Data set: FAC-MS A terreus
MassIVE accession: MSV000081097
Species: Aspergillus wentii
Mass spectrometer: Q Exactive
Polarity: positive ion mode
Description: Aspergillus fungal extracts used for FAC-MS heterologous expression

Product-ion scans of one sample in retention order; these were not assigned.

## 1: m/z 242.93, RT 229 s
[90.977, 125], [104.993, 31], [106.951, 862], [122.964, 47], [141.048, 163], [175.057, 100], [200.121, 78], [203.052, 999]

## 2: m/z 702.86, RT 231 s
[90.977, 448], [104.992, 21], [122.924, 23], [158.964, 576], [226.951, 999], [227.954, 24], [270.872, 29]

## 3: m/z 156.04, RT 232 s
[74.097, 163], [112.052, 27], [130.063, 16], [156.042, 999]

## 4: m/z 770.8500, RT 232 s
[90.977, 327], [122.924, 55], [158.964, 474], [203.052, 30], [205.068, 42], [226.951, 999], [227.954, 28], [242.925, 42], [254.899, 30], [270.872, 29], [322.886, 24], [338.859, 36]

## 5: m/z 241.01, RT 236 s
[62.982, 104], [78.956, 66], [102.977, 21], [104.992, 347], [120.966, 999], [120.987, 58], [131.008, 21], [132.966, 71], [132.987, 27], [144.987, 505], [150.976, 29], [156.987, 118], [205.008, 108], [223.018, 92]

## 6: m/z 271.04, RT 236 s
[62.982, 28], [90.977, 59], [104.992, 999], [116.992, 306], [135.003, 99], [165.013, 55], [202.885, 86], [203.052, 254]

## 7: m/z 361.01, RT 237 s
[62.982, 45], [90.977, 43], [104.992, 999], [116.992, 161], [135.003, 32], [140.068, 114], [156.042, 25], [164.930, 40], [172.979, 106], [180.894, 29], [180.903, 206], [185.057, 43], [240.966, 85]

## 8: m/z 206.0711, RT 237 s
[86.097, 172], [104.992, 44], [122.924, 29], [146.972, 308], [164.929, 92], [206.071, 999]

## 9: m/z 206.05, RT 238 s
[86.097, 734], [104.992, 142], [146.972, 999], [164.930, 269]

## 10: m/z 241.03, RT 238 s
[62.982, 109], [78.956, 69], [102.977, 26], [104.992, 338], [120.966, 999], [120.987, 64], [121.970, 21], [131.008, 24], [132.966, 82], [132.987, 31], [144.987, 567], [145.990, 22], [150.977, 28], [156.987, 125], [180.904, 47], [205.008, 109], [223.018, 98], [241.029, 80]

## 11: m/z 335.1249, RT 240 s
[90.977, 159], [91.055, 56], [96.922, 30], [98.919, 18], [112.896, 76], [114.893, 286], [139.914, 21], [140.068, 157], [141.071, 19], [156.042, 255], [158.964, 55], [164.930, 40], [180.903, 80], [182.901, 81], [196.877, 28], [196.952, 21], [198.866, 83], [198.875, 396], [199.990, 43], [202.885, 39], [203.052, 39], [204.883, 25], [220.857, 129], [227.049, 22], [246.034, 18], [261.025, 27], [289.020, 93], [335.124, 999]

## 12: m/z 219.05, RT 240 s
[82.945, 999], [90.977, 171], [118.086, 147], [133.037, 63], [146.068, 103], [180.904, 23], [219.047, 982]

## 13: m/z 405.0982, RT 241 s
[62.982, 33], [96.922, 29], [104.992, 999], [116.992, 422], [135.003, 175], [140.068, 21], [157.083, 32], [164.930, 89], [165.013, 97], [207.023, 34], [222.019, 22], [225.034, 75]

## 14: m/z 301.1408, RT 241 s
[80.948, 295], [90.977, 36], [96.922, 708], [104.992, 172], [107.967, 35], [140.068, 98], [164.920, 147], [164.930, 491], [175.057, 74], [180.904, 370], [182.078, 32], [186.912, 999], [196.878, 130], [203.052, 49], [204.922, 50], [241.029, 33], [245.078, 74], [254.899, 77], [301.140, 505]

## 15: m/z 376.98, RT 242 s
[78.956, 78], [104.992, 355], [112.896, 186], [114.893, 107], [116.992, 94], [120.966, 999], [132.966, 81], [139.914, 67], [142.969, 52], [144.987, 287], [156.042, 172], [156.987, 81], [180.903, 173], [196.877, 232], [197.039, 65], [205.008, 134], [214.006, 65], [214.166, 314], [223.018, 133], [241.029, 408], [256.176, 160], [262.841, 75], [263.011, 117], [275.149, 121], [287.149, 55], [305.160, 51], [340.196, 199], [358.207, 126]

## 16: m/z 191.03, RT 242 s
[62.982, 22], [97.029, 33], [99.074, 23], [105.963, 42], [106.951, 22], [110.009, 25], [110.012, 35], [118.086, 133], [119.018, 52], [122.924, 999], [123.941, 301], [128.019, 55], [128.023, 72], [137.028, 21], [143.018, 20], [149.952, 21], [173.042, 55], [174.013, 41], [174.997, 36], [191.031, 37]

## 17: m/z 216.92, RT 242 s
[80.948, 999], [90.977, 154], [175.057, 228], [180.903, 30]

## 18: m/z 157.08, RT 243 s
[74.097, 550], [75.100, 48], [112.052, 94], [130.063, 54], [140.068, 53], [157.083, 999]

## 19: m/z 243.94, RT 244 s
[60.081, 25], [90.977, 90], [107.967, 313], [115.087, 24], [141.048, 137], [175.057, 67], [180.903, 74], [186.911, 25], [200.121, 63], [203.052, 999], [204.055, 28]

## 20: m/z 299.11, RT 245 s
[80.948, 12], [96.922, 18], [104.992, 36], [112.896, 57], [114.893, 12], [139.914, 18], [140.068, 15], [144.987, 61], [156.042, 37], [156.987, 13], [158.996, 14], [164.930, 11], [179.031, 9], [179.079, 9], [180.904, 42], [196.877, 8], [198.875, 9], [205.008, 28], [206.045, 10], [211.057, 120], [214.006, 35], [214.849, 9], [215.063, 11], [223.018, 31], [225.073, 52], [241.029, 97], [271.078, 82], [299.109, 999]

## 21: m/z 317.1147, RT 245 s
[80.948, 104], [96.922, 999], [104.992, 82], [112.048, 37], [112.896, 541], [114.893, 36], [120.966, 35], [123.941, 134], [138.027, 42], [139.914, 37], [140.068, 160], [143.031, 242], [164.930, 648], [175.057, 126], [180.894, 83], [180.903, 560], [186.911, 467], [196.877, 271], [197.064, 51], [202.068, 94], [202.885, 421], [228.047, 81], [245.074, 108], [257.003, 35], [257.074, 364], [258.078, 28], [270.873, 31], [271.889, 28]

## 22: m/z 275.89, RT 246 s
[74.097, 31], [80.948, 64], [82.945, 33], [96.922, 999], [104.992, 56], [107.967, 51], [118.086, 23], [122.924, 77], [123.941, 553], [139.914, 909], [140.068, 570], [141.071, 43], [142.948, 28], [156.042, 142], [157.049, 47], [158.040, 52], [174.896, 22], [180.904, 55], [202.885, 22], [205.068, 21], [206.046, 36], [207.024, 35], [207.049, 91], [207.072, 65], [208.041, 114], [212.851, 92], [214.006, 30], [218.859, 38]

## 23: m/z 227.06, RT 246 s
[62.982, 101], [90.977, 999], [104.992, 303], [105.996, 76], [106.997, 31], [116.992, 99], [117.996, 30], [119.008, 101], [131.008, 51], [141.912, 69], [142.948, 202], [143.008, 76], [158.964, 26], [164.930, 938], [180.903, 121], [185.042, 568], [186.045, 82], [187.057, 136], [209.039, 71], [227.063, 237]

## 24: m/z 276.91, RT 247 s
[96.922, 999], [107.967, 380], [115.040, 24], [123.941, 407], [129.018, 21], [139.914, 189], [140.068, 215], [141.913, 69], [146.021, 181], [156.042, 48], [157.049, 158], [180.903, 21], [185.042, 27], [193.097, 26], [208.041, 48], [214.006, 32], [218.859, 20]

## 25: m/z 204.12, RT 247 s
[60.045, 30], [60.081, 176], [85.029, 999], [144.102, 48], [145.049, 157], [185.042, 30], [186.912, 31], [204.123, 622]

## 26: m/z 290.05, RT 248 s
[107.967, 114], [146.972, 20], [173.139, 51], [205.068, 999], [206.045, 270], [206.071, 72], [222.019, 52]

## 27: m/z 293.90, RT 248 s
[70.066, 24], [80.948, 35], [82.945, 45], [90.977, 76], [104.992, 231], [107.967, 93], [112.896, 86], [114.103, 30], [114.893, 23], [115.036, 38], [116.992, 24], [123.941, 999], [124.937, 25], [139.914, 345], [140.068, 340], [141.071, 65], [141.913, 142], [142.948, 278], [157.049, 70], [161.995, 155], [175.057, 31], [180.903, 92], [196.877, 76], [203.052, 119], [208.041, 93], [209.128, 37], [227.050, 206], [227.063, 62]

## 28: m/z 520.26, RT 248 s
[96.922, 119], [104.992, 185], [107.967, 155], [112.896, 614], [123.941, 196], [139.914, 999], [156.042, 91], [158.922, 113], [164.930, 134], [180.903, 452], [196.877, 283], [198.147, 93], [203.052, 256], [205.068, 843], [206.045, 136], [222.019, 129], [227.050, 184], [240.181, 113], [241.029, 170], [245.074, 127], [275.149, 121], [340.197, 155], [354.213, 91], [358.207, 202], [372.223, 242], [386.203, 108], [502.250, 246], [520.260, 867]

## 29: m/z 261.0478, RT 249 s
[80.948, 999], [107.967, 245], [118.086, 25], [140.068, 32], [175.057, 86], [176.061, 22], [198.875, 48], [201.092, 51], [203.052, 30], [219.047, 47], [228.097, 40], [261.047, 94]

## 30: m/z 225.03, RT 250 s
[61.040, 80], [62.982, 29], [69.034, 22], [74.061, 34], [86.060, 42], [86.097, 26], [97.029, 38], [98.984, 21], [100.076, 55], [101.079, 45], [101.950, 34], [104.992, 318], [105.034, 32], [116.992, 83], [119.960, 30], [123.941, 27], [139.914, 999], [140.068, 45], [142.976, 29], [149.023, 43], [150.026, 84], [158.081, 40], [185.042, 383], [188.091, 94], [206.045, 77], [206.102, 190], [207.024, 53], [207.106, 25]

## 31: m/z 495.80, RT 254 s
[96.922, 21], [107.967, 38], [123.941, 51], [139.914, 999], [144.987, 60], [164.930, 457], [180.903, 39], [196.877, 24], [205.008, 25], [206.045, 312], [222.019, 66], [223.018, 47], [224.016, 69], [240.867, 26], [241.008, 23], [241.029, 224], [249.907, 51], [257.003, 39], [314.084, 22]

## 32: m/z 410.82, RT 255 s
[69.071, 25], [107.967, 26], [123.941, 41], [139.914, 999], [142.948, 81], [144.987, 153], [146.972, 29], [156.987, 29], [164.930, 569], [205.008, 69], [205.068, 171], [206.045, 439], [206.071, 32], [222.019, 49], [222.997, 39], [223.018, 112], [224.016, 50], [241.008, 33], [241.029, 480], [327.077, 26]

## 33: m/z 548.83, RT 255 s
[80.948, 36], [107.967, 242], [112.896, 312], [114.893, 86], [123.941, 999], [139.914, 720], [141.913, 104], [146.972, 36], [164.930, 93], [180.903, 172], [182.901, 42], [196.877, 271], [198.876, 42], [203.052, 60], [205.068, 292], [206.045, 622], [207.049, 38], [208.041, 45], [208.918, 92], [214.850, 53], [222.019, 210], [224.017, 41], [241.028, 62], [245.074, 298], [288.093, 105], [306.010, 48], [338.818, 50], [366.107, 71]

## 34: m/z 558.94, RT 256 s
[107.967, 99], [112.896, 148], [114.893, 24], [123.941, 999], [139.914, 66], [164.930, 94], [180.904, 144], [196.877, 57], [205.068, 97], [206.045, 716], [206.071, 49], [207.049, 41], [208.041, 42], [208.918, 86], [222.019, 87], [229.979, 22], [245.074, 79], [257.003, 71], [272.977, 25], [288.092, 52]

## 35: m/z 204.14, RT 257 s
[60.045, 67], [60.081, 179], [85.029, 999], [86.032, 39], [96.045, 34], [97.029, 22], [144.065, 45], [144.102, 38], [145.049, 121], [149.023, 44], [204.139, 203]

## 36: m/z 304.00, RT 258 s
[69.070, 102], [80.948, 27], [82.945, 74], [111.117, 141], [118.086, 41], [123.941, 999], [125.032, 25], [142.948, 110], [143.031, 36], [144.987, 23], [146.972, 26], [180.904, 33], [203.052, 54], [205.068, 31], [205.081, 23], [206.045, 304], [215.106, 22], [218.989, 48], [241.029, 23], [245.074, 301], [246.077, 24], [273.075, 170], [285.185, 24]

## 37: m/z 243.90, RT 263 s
[69.034, 30], [70.066, 85], [113.035, 30], [115.087, 452], [118.086, 36], [130.050, 28], [141.048, 86], [143.031, 27], [158.922, 36], [180.903, 285], [200.121, 38], [203.052, 999], [204.055, 29], [226.118, 41]

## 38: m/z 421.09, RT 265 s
[62.982, 42], [71.086, 36], [104.992, 29], [107.967, 42], [120.987, 29], [124.937, 32], [142.948, 549], [144.987, 590], [149.023, 70], [150.026, 35], [156.987, 143], [157.083, 40], [164.930, 27], [180.903, 56], [186.997, 22], [200.974, 22], [203.052, 61], [205.008, 260], [206.045, 45], [223.018, 364], [241.029, 999], [241.137, 21], [242.032, 59], [245.074, 21], [246.034, 61]

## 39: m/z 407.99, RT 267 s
[115.087, 42], [139.914, 73], [141.912, 31], [142.948, 156], [143.031, 74], [164.930, 999], [181.096, 32], [182.100, 32], [202.068, 23], [203.052, 241], [205.068, 109], [209.063, 24], [222.019, 198], [227.063, 82], [228.047, 48], [239.074, 32], [245.074, 33]

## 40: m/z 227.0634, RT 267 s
[69.070, 42], [79.055, 20], [81.070, 40], [83.086, 35], [84.081, 62], [93.070, 34], [95.086, 44], [97.029, 21], [97.102, 20], [107.086, 27], [109.101, 24], [121.101, 23], [124.937, 23], [135.117, 39], [141.913, 60], [142.948, 220], [149.132, 25], [164.930, 999], [167.054, 54], [169.133, 21], [185.042, 46], [187.071, 61], [191.179, 23], [227.063, 187]

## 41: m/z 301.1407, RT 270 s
[80.948, 78], [95.086, 32], [104.107, 40], [115.087, 26], [118.086, 172], [142.948, 70], [158.996, 69], [164.930, 39], [175.057, 36], [180.903, 133], [180.974, 40], [182.078, 47], [184.063, 31], [198.985, 59], [200.974, 48], [203.052, 999], [204.055, 65], [216.948, 211], [221.032, 48], [239.044, 28], [239.063, 30], [245.079, 23], [269.044, 299], [270.047, 48], [283.060, 112], [283.168, 39], [284.028, 44], [301.140, 182]

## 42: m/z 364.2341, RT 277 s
[70.066, 155], [112.087, 33], [140.081, 999], [141.085, 56], [158.092, 29], [158.996, 21], [180.903, 40], [203.052, 103], [245.074, 84], [246.112, 32], [263.138, 22], [288.133, 34], [305.160, 234], [306.163, 35]

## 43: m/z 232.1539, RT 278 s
[60.081, 103], [85.029, 999], [86.032, 38], [144.102, 25], [173.080, 178], [214.143, 39], [232.154, 449]

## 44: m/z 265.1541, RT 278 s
[60.081, 8], [69.034, 6], [118.086, 7], [120.081, 6], [122.071, 44], [137.068, 9], [143.019, 6], [144.047, 13], [144.981, 7], [154.941, 8], [158.996, 11], [172.952, 7], [177.091, 11], [180.904, 9], [206.014, 14], [219.149, 197], [220.152, 21], [221.089, 13], [248.100, 11], [265.154, 999]

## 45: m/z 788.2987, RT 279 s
[113.971, 54], [164.930, 73], [180.903, 150], [196.877, 49], [203.052, 377], [205.068, 344], [206.045, 260], [222.019, 382], [245.073, 148], [257.002, 63], [281.149, 80], [291.764, 50], [303.133, 49], [339.123, 70], [341.102, 52], [357.133, 181], [367.117, 337], [380.113, 77], [385.129, 999], [386.132, 63], [398.125, 77], [407.114, 225], [424.140, 78], [442.151, 558], [443.153, 55], [454.151, 47], [511.172, 220], [529.183, 151]

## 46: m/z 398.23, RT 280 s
[164.930, 23], [179.079, 40], [180.903, 29], [203.052, 23], [205.068, 38], [206.045, 45], [219.047, 202], [245.217, 27], [281.149, 999], [282.152, 124], [357.166, 24]

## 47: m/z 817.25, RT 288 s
[70.066, 624], [72.942, 93], [73.047, 147], [86.097, 138], [90.053, 93], [154.009, 91], [179.079, 169], [180.904, 115], [196.877, 114], [205.067, 91], [206.046, 135], [222.019, 331], [245.074, 290], [256.038, 108], [266.021, 101], [281.149, 999], [282.153, 124], [291.772, 132], [293.033, 96], [303.131, 143], [305.160, 299], [319.104, 91], [397.068, 111], [414.083, 699], [436.063, 109], [455.899, 122], [471.105, 151], [512.067, 97]

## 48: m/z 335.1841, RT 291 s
[179.079, 96], [189.091, 115], [215.106, 202], [216.110, 26], [257.153, 999], [258.156, 170], [275.163, 44]

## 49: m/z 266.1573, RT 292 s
[60.081, 37], [118.065, 25], [120.081, 20], [132.080, 28], [219.149, 818], [220.152, 189], [266.157, 999]

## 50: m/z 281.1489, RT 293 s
[60.081, 18], [107.049, 7], [134.060, 19], [176.070, 11], [235.143, 170], [236.147, 18], [281.149, 999]

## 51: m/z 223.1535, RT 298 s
[59.050, 652], [60.045, 21], [61.040, 132], [85.029, 29], [89.060, 37], [97.029, 32], [103.076, 683], [104.079, 30], [144.065, 33], [149.023, 999], [150.026, 69], [177.054, 125]
